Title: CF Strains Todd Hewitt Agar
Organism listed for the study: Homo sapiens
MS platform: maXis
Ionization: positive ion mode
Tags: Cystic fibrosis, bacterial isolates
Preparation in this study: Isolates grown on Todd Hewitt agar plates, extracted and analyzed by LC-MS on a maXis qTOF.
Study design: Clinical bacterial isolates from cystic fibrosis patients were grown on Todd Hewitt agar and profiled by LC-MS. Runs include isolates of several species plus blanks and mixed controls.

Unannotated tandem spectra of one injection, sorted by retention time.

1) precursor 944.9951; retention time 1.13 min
1. mz 297.9617 intens 287
2. mz 539.9977 intens 368
3. mz 623.7405 intens 397
4. mz 700.7563 intens 265
5. mz 713.3102 intens 375
6. mz 713.9846 intens 419
7. mz 759.8270 intens 301
8. mz 760.8795 intens 544
9. mz 761.2744 intens 419
10. mz 944.9984 intens 1000

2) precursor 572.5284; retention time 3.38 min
1. mz 132.9961 intens 142
2. mz 147.0757 intens 145
3. mz 185.0147 intens 156
4. mz 293.0146 intens 231
5. mz 294.0150 intens 147
6. mz 301.0708 intens 1000
7. mz 303.0609 intens 233
8. mz 447.0382 intens 142
9. mz 450.4408 intens 156
10. mz 518.9887 intens 149

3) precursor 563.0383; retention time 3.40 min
1. mz 156.0119 intens 130
2. mz 271.0311 intens 94
3. mz 273.0250 intens 74
4. mz 293.0124 intens 1000
5. mz 294.0141 intens 167
6. mz 295.0088 intens 108
7. mz 326.9881 intens 54
8. mz 345.0006 intens 75
9. mz 345.9995 intens 41
10. mz 363.0124 intens 84

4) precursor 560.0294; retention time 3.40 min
1. mz 156.0106 intens 107
2. mz 271.0302 intens 282
3. mz 272.0318 intens 52
4. mz 273.0257 intens 42
5. mz 293.0124 intens 1000
6. mz 294.0127 intens 42
7. mz 311.0208 intens 55

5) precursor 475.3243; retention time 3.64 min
1. mz 99.0049 intens 106
2. mz 158.0221 intens 108
3. mz 199.9802 intens 111
4. mz 227.0388 intens 116
5. mz 251.9746 intens 164
6. mz 276.9673 intens 115
7. mz 280.0760 intens 110
8. mz 359.2235 intens 110
9. mz 387.2467 intens 113
10. mz 475.3248 intens 1000

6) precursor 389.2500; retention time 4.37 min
1. mz 131.0001 intens 107
2. mz 139.0869 intens 97
3. mz 149.0272 intens 234
4. mz 149.0569 intens 130
5. mz 154.0540 intens 99
6. mz 243.1483 intens 113
7. mz 253.0423 intens 115
8. mz 273.0543 intens 117
9. mz 289.0562 intens 103
10. mz 389.2510 intens 1000

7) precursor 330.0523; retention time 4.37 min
1. mz 127.0486 intens 632
2. mz 156.0123 intens 557
3. mz 156.0367 intens 727
4. mz 156.0762 intens 773
5. mz 211.0393 intens 660
6. mz 212.0310 intens 764
7. mz 214.0825 intens 679
8. mz 245.1040 intens 1000
9. mz 250.0125 intens 557
10. mz 258.0218 intens 651

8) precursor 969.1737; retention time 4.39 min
1. mz 311.0784 intens 555
2. mz 313.0615 intens 97
3. mz 333.0599 intens 296
4. mz 355.0440 intens 342
5. mz 513.0805 intens 117
6. mz 659.0970 intens 1000
7. mz 660.0999 intens 860
8. mz 661.0945 intens 104
9. mz 661.1101 intens 246
10. mz 662.1080 intens 127

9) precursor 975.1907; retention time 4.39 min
1. mz 333.0604 intens 155
2. mz 355.0438 intens 1000
3. mz 356.0483 intens 137
4. mz 357.0416 intens 63
5. mz 665.1283 intens 44

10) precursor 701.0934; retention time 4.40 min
1. mz 163.8321 intens 74
2. mz 333.0615 intens 531
3. mz 334.0624 intens 96
4. mz 349.0148 intens 68
5. mz 355.0432 intens 1000
6. mz 356.0437 intens 183
7. mz 385.0479 intens 85
8. mz 389.0403 intens 68
9. mz 447.0047 intens 75
10. mz 682.0800 intens 65

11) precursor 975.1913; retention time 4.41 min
1. mz 333.0628 intens 203
2. mz 355.0432 intens 1000
3. mz 355.1180 intens 81
4. mz 356.0473 intens 176
5. mz 357.0392 intens 73
6. mz 665.1303 intens 59

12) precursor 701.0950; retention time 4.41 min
1. mz 333.0602 intens 520
2. mz 333.1060 intens 126
3. mz 334.0653 intens 149
4. mz 355.0445 intens 1000
5. mz 355.1957 intens 107
6. mz 356.0451 intens 305
7. mz 357.0390 intens 197
8. mz 459.0676 intens 111
9. mz 509.1631 intens 98
10. mz 551.0109 intens 100

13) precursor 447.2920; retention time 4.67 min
1. mz 110.0699 intens 165
2. mz 112.9859 intens 116
3. mz 149.0081 intens 122
4. mz 167.0228 intens 122
5. mz 235.1340 intens 128
6. mz 244.9959 intens 159
7. mz 295.1920 intens 122
8. mz 367.0418 intens 136
9. mz 389.2243 intens 150
10. mz 447.2897 intens 1000

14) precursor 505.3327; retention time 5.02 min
1. mz 162.0456 intens 111
2. mz 183.1053 intens 117
3. mz 184.9498 intens 124
4. mz 224.9378 intens 117
5. mz 279.1968 intens 107
6. mz 338.2071 intens 109
7. mz 341.2354 intens 100
8. mz 410.9650 intens 111
9. mz 414.9157 intens 98
10. mz 505.3343 intens 1000

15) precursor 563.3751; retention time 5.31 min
1. mz 125.0132 intens 88
2. mz 296.7380 intens 80
3. mz 317.1371 intens 98
4. mz 333.1010 intens 98
5. mz 350.1149 intens 91
6. mz 416.9266 intens 74
7. mz 419.1051 intens 85
8. mz 446.9794 intens 82
9. mz 471.2048 intens 85
10. mz 563.3751 intens 1000

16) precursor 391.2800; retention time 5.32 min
1. mz 57.0253 intens 143
2. mz 149.0241 intens 1000
3. mz 150.0267 intens 158
4. mz 164.9254 intens 180
5. mz 167.0332 intens 158
6. mz 183.9725 intens 150
7. mz 184.9823 intens 148
8. mz 208.9420 intens 195
9. mz 211.0652 intens 148
10. mz 331.2315 intens 143

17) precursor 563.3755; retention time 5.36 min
1. mz 261.0256 intens 136
2. mz 292.0854 intens 182
3. mz 310.6742 intens 157
4. mz 359.0726 intens 136
5. mz 380.9273 intens 165
6. mz 381.0437 intens 189
7. mz 390.0486 intens 116
8. mz 452.1427 intens 133
9. mz 488.9534 intens 157
10. mz 563.3711 intens 1000

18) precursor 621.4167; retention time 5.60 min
1. mz 235.1220 intens 128
2. mz 290.9960 intens 125
3. mz 311.2107 intens 132
4. mz 322.1019 intens 188
5. mz 372.9768 intens 130
6. mz 402.9528 intens 125
7. mz 403.0246 intens 157
8. mz 540.0001 intens 153
9. mz 557.9999 intens 130
10. mz 621.4164 intens 1000

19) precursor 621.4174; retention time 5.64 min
1. mz 171.0134 intens 65
2. mz 184.9905 intens 72
3. mz 209.0227 intens 78
4. mz 231.1157 intens 85
5. mz 262.1221 intens 98
6. mz 322.8591 intens 66
7. mz 362.9899 intens 86
8. mz 367.2670 intens 81
9. mz 396.9102 intens 79
10. mz 621.4202 intens 1000

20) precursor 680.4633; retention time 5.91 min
1. mz 88.9302 intens 228
2. mz 130.9978 intens 186
3. mz 227.1795 intens 179
4. mz 276.0417 intens 212
5. mz 336.1133 intens 238
6. mz 358.6623 intens 257
7. mz 364.1078 intens 186
8. mz 490.8719 intens 209
9. mz 637.0621 intens 176
10. mz 680.4718 intens 1000

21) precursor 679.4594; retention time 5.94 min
1. mz 255.1336 intens 77
2. mz 268.1035 intens 113
3. mz 269.1037 intens 77
4. mz 297.8726 intens 87
5. mz 336.1174 intens 259
6. mz 385.0005 intens 87
7. mz 462.8834 intens 87
8. mz 506.0504 intens 78
9. mz 590.7267 intens 91
10. mz 679.4552 intens 1000

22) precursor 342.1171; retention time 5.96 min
1. mz 268.0961 intens 1000
2. mz 269.0972 intens 256
3. mz 270.1009 intens 68
4. mz 276.0938 intens 99
5. mz 305.0824 intens 76
6. mz 314.0834 intens 163
7. mz 319.0947 intens 82
8. mz 328.1005 intens 162
9. mz 333.1106 intens 107
10. mz 342.1170 intens 193

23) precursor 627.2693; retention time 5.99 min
1. mz 185.0930 intens 195
2. mz 268.0964 intens 1000
3. mz 269.1006 intens 181
4. mz 287.1090 intens 152
5. mz 313.1292 intens 355
6. mz 314.1368 intens 431
7. mz 336.1224 intens 407
8. mz 338.1228 intens 181
9. mz 390.0993 intens 202
10. mz 463.1609 intens 169

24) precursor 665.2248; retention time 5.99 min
1. mz 294.3592 intens 41
2. mz 328.1019 intens 48
3. mz 336.1193 intens 162
4. mz 352.0933 intens 1000
5. mz 352.1394 intens 54
6. mz 353.0951 intens 243
7. mz 354.0957 intens 97
8. mz 372.1054 intens 43
9. mz 408.1526 intens 42
10. mz 561.0840 intens 42

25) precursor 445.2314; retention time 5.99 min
1. mz 130.1581 intens 264
2. mz 240.0679 intens 228
3. mz 268.0959 intens 1000
4. mz 276.0887 intens 196
5. mz 314.1378 intens 216
6. mz 316.0845 intens 193
7. mz 336.1198 intens 206
8. mz 346.0923 intens 198
9. mz 398.0924 intens 290
10. mz 416.0980 intens 474

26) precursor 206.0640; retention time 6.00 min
1. mz 46.0035 intens 146
2. mz 87.0857 intens 239
3. mz 110.0510 intens 242
4. mz 120.9962 intens 181
5. mz 143.1769 intens 203
6. mz 155.0745 intens 148
7. mz 156.0869 intens 181
8. mz 163.9057 intens 162
9. mz 183.7863 intens 203
10. mz 184.1112 intens 1000

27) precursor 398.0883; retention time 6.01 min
1. mz 240.0714 intens 189
2. mz 258.0768 intens 177
3. mz 268.0944 intens 1000
4. mz 276.0923 intens 183
5. mz 277.0933 intens 169
6. mz 298.0707 intens 385
7. mz 316.0834 intens 546
8. mz 334.0916 intens 533
9. mz 336.1179 intens 422
10. mz 337.1213 intens 294

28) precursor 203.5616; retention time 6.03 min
1. mz 109.1002 intens 496
2. mz 129.1657 intens 489
3. mz 131.0044 intens 383
4. mz 131.9801 intens 447
5. mz 137.0266 intens 312
6. mz 143.9916 intens 376
7. mz 155.0770 intens 354
8. mz 161.1030 intens 354
9. mz 167.0665 intens 369
10. mz 184.1091 intens 1000

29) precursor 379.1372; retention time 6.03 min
1. mz 268.0957 intens 85
2. mz 314.0836 intens 102
3. mz 319.0932 intens 159
4. mz 328.0968 intens 176
5. mz 330.1179 intens 64
6. mz 333.1111 intens 148
7. mz 336.1188 intens 1000
8. mz 337.1254 intens 165
9. mz 342.0648 intens 65
10. mz 342.1198 intens 236

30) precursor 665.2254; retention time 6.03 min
1. mz 105.0704 intens 130
2. mz 333.1140 intens 206
3. mz 336.1151 intens 217
4. mz 338.1301 intens 160
5. mz 352.0944 intens 1000
6. mz 353.0986 intens 279
7. mz 388.0681 intens 145
8. mz 474.0957 intens 130
9. mz 479.9005 intens 134
10. mz 524.4805 intens 128

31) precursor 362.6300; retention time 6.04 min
1. mz 268.0980 intens 1000
2. mz 269.0995 intens 318
3. mz 286.1068 intens 263
4. mz 314.0868 intens 510
5. mz 319.0974 intens 204
6. mz 319.1019 intens 261
7. mz 328.1031 intens 718
8. mz 333.1085 intens 341
9. mz 342.0635 intens 199
10. mz 342.1202 intens 376

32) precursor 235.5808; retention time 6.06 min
1. mz 114.8615 intens 800
2. mz 119.0015 intens 954
3. mz 136.9335 intens 954
4. mz 151.0486 intens 923
5. mz 180.0781 intens 923
6. mz 180.9675 intens 923
7. mz 212.1143 intens 892
8. mz 213.1351 intens 815
9. mz 224.0709 intens 984
10. mz 225.1911 intens 1000

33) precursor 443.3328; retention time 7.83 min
1. mz 127.1159 intens 116
2. mz 154.0788 intens 101
3. mz 162.0483 intens 112
4. mz 194.1286 intens 93
5. mz 203.1412 intens 95
6. mz 212.9874 intens 91
7. mz 279.0158 intens 105
8. mz 362.3766 intens 103
9. mz 408.8161 intens 116
10. mz 443.3354 intens 1000

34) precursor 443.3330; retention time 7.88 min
1. mz 184.9796 intens 83
2. mz 190.9894 intens 74
3. mz 203.0986 intens 78
4. mz 215.9655 intens 102
5. mz 305.0656 intens 68
6. mz 306.9052 intens 71
7. mz 354.9298 intens 68
8. mz 377.0304 intens 81
9. mz 399.2342 intens 95
10. mz 443.3337 intens 1000

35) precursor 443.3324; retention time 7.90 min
1. mz 121.1035 intens 115
2. mz 123.0407 intens 118
3. mz 204.1510 intens 107
4. mz 237.2146 intens 96
5. mz 271.0803 intens 130
6. mz 279.1518 intens 103
7. mz 324.3251 intens 86
8. mz 329.1690 intens 102
9. mz 401.1630 intens 83
10. mz 443.3323 intens 1000

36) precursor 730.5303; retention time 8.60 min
1. mz 120.9811 intens 85
2. mz 156.9893 intens 85
3. mz 184.0761 intens 121
4. mz 344.0857 intens 95
5. mz 554.8489 intens 90
6. mz 590.5171 intens 101
7. mz 685.4312 intens 464
8. mz 686.4346 intens 1000
9. mz 687.4422 intens 426
10. mz 693.3931 intens 85

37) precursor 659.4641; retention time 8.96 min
1. mz 367.0194 intens 101
2. mz 371.1555 intens 95
3. mz 419.2397 intens 89
4. mz 439.1902 intens 101
5. mz 495.2639 intens 93
6. mz 551.3257 intens 1000
7. mz 552.3298 intens 90
8. mz 607.3889 intens 636
9. mz 608.3966 intens 148
10. mz 657.4431 intens 116

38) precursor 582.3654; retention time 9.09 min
1. mz 83.0742 intens 116
2. mz 175.1323 intens 153
3. mz 189.0138 intens 116
4. mz 229.1434 intens 144
5. mz 357.3309 intens 144
6. mz 407.8801 intens 146
7. mz 415.2345 intens 133
8. mz 417.2355 intens 125
9. mz 444.3023 intens 131
10. mz 582.3651 intens 1000

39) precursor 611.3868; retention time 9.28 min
1. mz 48.0304 intens 183
2. mz 87.0486 intens 166
3. mz 109.1003 intens 203
4. mz 117.0903 intens 209
5. mz 167.1413 intens 166
6. mz 200.1209 intens 178
7. mz 223.1467 intens 201
8. mz 284.8201 intens 229
9. mz 339.2794 intens 178
10. mz 611.3896 intens 1000

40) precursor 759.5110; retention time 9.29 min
1. mz 80.9606 intens 150
2. mz 101.0692 intens 125
3. mz 102.0985 intens 167
4. mz 158.9606 intens 135
5. mz 184.0718 intens 1000
6. mz 185.0763 intens 188
7. mz 195.0079 intens 311
8. mz 239.9814 intens 137
9. mz 427.2350 intens 118
10. mz 759.5114 intens 125

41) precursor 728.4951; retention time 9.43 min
1. mz 589.5193 intens 62
2. mz 685.4348 intens 1000
3. mz 686.4388 intens 553
4. mz 687.4404 intens 145
5. mz 728.4892 intens 41

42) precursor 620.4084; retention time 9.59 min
1. mz 87.0413 intens 157
2. mz 133.0925 intens 203
3. mz 142.9418 intens 165
4. mz 188.1021 intens 216
5. mz 194.9910 intens 200
6. mz 233.1692 intens 168
7. mz 617.3628 intens 173
8. mz 618.5257 intens 265
9. mz 618.5820 intens 157
10. mz 620.4105 intens 1000

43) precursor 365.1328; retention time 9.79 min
1. mz 142.9440 intens 377
2. mz 147.0467 intens 853
3. mz 156.1757 intens 639
4. mz 183.2021 intens 803
5. mz 197.0420 intens 935
6. mz 200.0729 intens 688
7. mz 249.0389 intens 606
8. mz 349.3186 intens 754
9. mz 363.1789 intens 1000

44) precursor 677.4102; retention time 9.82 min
1. mz 439.1996 intens 217
2. mz 495.2660 intens 775
3. mz 496.2683 intens 225
4. mz 535.4687 intens 170
5. mz 551.3285 intens 1000
6. mz 552.3277 intens 290
7. mz 607.3871 intens 753
8. mz 608.3943 intens 240
9. mz 663.4485 intens 807
10. mz 677.4034 intens 418

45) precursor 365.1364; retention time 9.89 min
1. mz 183.1832 intens 435
2. mz 184.1697 intens 556
3. mz 184.8883 intens 593
4. mz 233.0840 intens 426
5. mz 233.1295 intens 417
6. mz 268.0577 intens 629
7. mz 268.2563 intens 546
8. mz 300.1618 intens 407
9. mz 322.2946 intens 463
10. mz 363.1523 intens 1000

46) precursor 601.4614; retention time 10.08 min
1. mz 125.0909 intens 96
2. mz 177.1105 intens 83
3. mz 257.1280 intens 71
4. mz 411.6575 intens 67
5. mz 415.3080 intens 75
6. mz 427.0492 intens 68
7. mz 598.3212 intens 77
8. mz 599.4547 intens 86
9. mz 599.5179 intens 83
10. mz 601.4626 intens 1000

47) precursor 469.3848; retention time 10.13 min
1. mz 85.9652 intens 143
2. mz 147.1119 intens 117
3. mz 184.8931 intens 126
4. mz 198.9610 intens 111
5. mz 306.2786 intens 136
6. mz 311.0774 intens 153
7. mz 387.1957 intens 111
8. mz 426.7788 intens 134
9. mz 467.0943 intens 130
10. mz 469.3846 intens 1000

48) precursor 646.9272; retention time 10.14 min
1. mz 215.1758 intens 423
2. mz 233.1707 intens 410
3. mz 274.2215 intens 259
4. mz 282.8506 intens 280
5. mz 295.1786 intens 250
6. mz 508.1544 intens 276
7. mz 530.9174 intens 267
8. mz 643.4653 intens 328
9. mz 644.4541 intens 306
10. mz 646.9184 intens 1000

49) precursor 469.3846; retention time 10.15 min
1. mz 105.0726 intens 64
2. mz 133.0971 intens 59
3. mz 210.0528 intens 63
4. mz 280.8649 intens 58
5. mz 297.0018 intens 67
6. mz 307.9020 intens 80
7. mz 343.1975 intens 57
8. mz 467.2150 intens 61
9. mz 467.3631 intens 74
10. mz 469.3840 intens 1000

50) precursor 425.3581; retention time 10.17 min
1. mz 157.1987 intens 295
2. mz 177.0872 intens 83
3. mz 243.9178 intens 81
4. mz 276.1741 intens 79
5. mz 321.1438 intens 93
6. mz 324.3290 intens 127
7. mz 361.3708 intens 97
8. mz 389.0368 intens 93
9. mz 421.9348 intens 176
10. mz 425.3586 intens 1000

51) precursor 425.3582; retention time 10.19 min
1. mz 80.9535 intens 131
2. mz 125.0934 intens 152
3. mz 137.0990 intens 148
4. mz 152.1037 intens 111
5. mz 163.1104 intens 92
6. mz 203.0874 intens 109
7. mz 355.1473 intens 155
8. mz 381.4167 intens 88
9. mz 403.3082 intens 109
10. mz 425.3589 intens 1000

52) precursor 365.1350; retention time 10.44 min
1. mz 90.9835 intens 833
2. mz 149.0181 intens 972
3. mz 178.0329 intens 1000
4. mz 183.1970 intens 736
5. mz 184.1696 intens 639
6. mz 195.0216 intens 639
7. mz 195.0855 intens 611
8. mz 250.2233 intens 750
9. mz 301.0860 intens 653
10. mz 346.6794 intens 931

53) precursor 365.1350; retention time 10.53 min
1. mz 121.0271 intens 644
2. mz 124.1148 intens 586
3. mz 184.1884 intens 460
4. mz 184.8879 intens 425
5. mz 200.2053 intens 1000
6. mz 204.7766 intens 770
7. mz 241.9843 intens 575
8. mz 284.3072 intens 517
9. mz 324.3289 intens 644
10. mz 350.3274 intens 460

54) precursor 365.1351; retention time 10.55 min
1. mz 83.0850 intens 948
2. mz 127.0598 intens 542
3. mz 184.1695 intens 531
4. mz 221.0788 intens 615
5. mz 235.1404 intens 583
6. mz 241.9286 intens 573
7. mz 280.1625 intens 562
8. mz 305.1491 intens 698
9. mz 325.2101 intens 698
10. mz 365.1387 intens 1000

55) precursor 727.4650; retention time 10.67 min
1. mz 117.0909 intens 215
2. mz 157.1014 intens 194
3. mz 166.1290 intens 185
4. mz 215.1457 intens 422
5. mz 270.9266 intens 185
6. mz 685.4396 intens 1000
7. mz 686.4397 intens 634
8. mz 689.4341 intens 215
9. mz 725.4448 intens 290
10. mz 727.4614 intens 306

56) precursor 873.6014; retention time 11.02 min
1. mz 115.0791 intens 314
2. mz 117.0898 intens 525
3. mz 175.1306 intens 694
4. mz 186.1227 intens 450
5. mz 215.1496 intens 653
6. mz 244.1660 intens 955
7. mz 844.0848 intens 434
8. mz 846.0552 intens 318
9. mz 871.6232 intens 384
10. mz 873.5971 intens 1000

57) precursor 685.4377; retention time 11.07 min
1. mz 166.0871 intens 193
2. mz 259.1638 intens 228
3. mz 271.1465 intens 199
4. mz 467.2060 intens 222
5. mz 607.3732 intens 199
6. mz 615.4993 intens 193
7. mz 616.5002 intens 199
8. mz 683.4373 intens 1000
9. mz 683.4824 intens 237
10. mz 685.4377 intens 611

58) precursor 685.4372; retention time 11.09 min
1. mz 87.0416 intens 542
2. mz 133.0840 intens 163
3. mz 177.0700 intens 159
4. mz 227.2403 intens 156
5. mz 275.0627 intens 156
6. mz 283.2665 intens 336
7. mz 371.1645 intens 292
8. mz 459.2894 intens 168
9. mz 683.4355 intens 526
10. mz 685.4341 intens 1000

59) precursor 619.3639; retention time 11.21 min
1. mz 87.0431 intens 113
2. mz 139.8263 intens 158
3. mz 160.9417 intens 113
4. mz 191.0360 intens 158
5. mz 207.1100 intens 131
6. mz 212.9930 intens 166
7. mz 301.2478 intens 127
8. mz 449.2982 intens 129
9. mz 560.2137 intens 115
10. mz 619.3707 intens 1000

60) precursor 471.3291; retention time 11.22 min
1. mz 91.9778 intens 145
2. mz 132.9893 intens 145
3. mz 135.0790 intens 173
4. mz 176.0626 intens 145
5. mz 254.0298 intens 147
6. mz 270.2397 intens 147
7. mz 301.0202 intens 150
8. mz 341.7884 intens 145
9. mz 469.3756 intens 140
10. mz 471.3282 intens 1000
